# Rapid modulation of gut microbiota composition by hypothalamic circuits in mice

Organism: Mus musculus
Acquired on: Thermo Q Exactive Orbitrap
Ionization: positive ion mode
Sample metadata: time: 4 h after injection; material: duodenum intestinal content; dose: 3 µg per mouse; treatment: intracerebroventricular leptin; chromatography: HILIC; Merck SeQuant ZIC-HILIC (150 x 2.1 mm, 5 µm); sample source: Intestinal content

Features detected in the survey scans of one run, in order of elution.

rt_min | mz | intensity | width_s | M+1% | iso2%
28.84 | 224.139 | 3.6e4 | 77 | - | -
28.84 | 122.027 | 3.5e4 | 109 | - | -
28.84 | 198.124 | 3.4e4 | 102 | - | -
28.84 | 158.154 | 3.2e4 | 99 | - | -
28.90 | 104.107 | 1.7e6 | 13 | 5 | -
28.90 | 85.084 | 2.8e5 | 70 | - | -
28.90 | 758.568 | 1.1e5 | 58 | 46 | -
28.90 | 786.600 | 9.1e4 | 80 | 58 | -
28.90 | 123.100 | 5.8e4 | 485 | - | -
28.90 | 782.567 | 4.4e4 | 87 | - | -
28.90 | 83.048 | 4.0e4 | 125 | - | -
28.90 | 81.049 | 4.0e4 | 26 | - | -
28.90 | 91.088 | 3.7e4 | 22 | - | -
28.90 | 169.133 | 3.4e4 | 67 | - | -
29.00 | 85.067 | 1.3e5 | 122 | - | -
29.00 | 228.170 | 4.0e4 | 163 | - | -
29.00 | 337.273 | 3.7e4 | 38 | - | -
29.00 | 177.077 | 3.1e4 | 35 | - | -
29.06 | 95.057 | 5.4e4 | 205 | - | -
29.11 | 84.057 | 1.1e6 | 80 | 6 | -
29.11 | 83.058 | 8.1e5 | 39 | - | -
29.11 | 114.062 | 8.2e4 | 19 | - | -
29.11 | 150.091 | 3.3e4 | 389 | - | -
29.16 | 60.045 | 7.4e5 | 35 | - | -
29.16 | 84.044 | 1.5e5 | 83 | - | -
29.16 | 113.034 | 7.8e4 | 99 | - | -
29.16 | 355.283 | 5.8e4 | 99 | - | -
29.22 | 280.263 | 7.2e4 | 115 | - | -
29.22 | 227.956 | 4.6e4 | 212 | - | -
29.22 | 480.368 | 3.6e4 | 32 | - | -
29.27 | 83.063 | 8.8e5 | 29 | - | -
29.27 | 61.040 | 6.7e5 | 122 | - | -
29.27 | 130.050 | 4.3e5 | 118 | 6 | -
29.27 | 114.070 | 8.5e4 | 116 | - | -
29.27 | 256.263 | 7.3e4 | 93 | - | -
29.32 | 115.070 | 5.6e5 | 58 | - | -
29.32 | 83.081 | 3.4e5 | 13 | - | -
29.32 | 74.060 | 3.0e5 | 132 | - | -
29.32 | 114.063 | 1.0e5 | 19 | - | -
29.32 | 379.284 | 3.6e4 | 67 | - | -
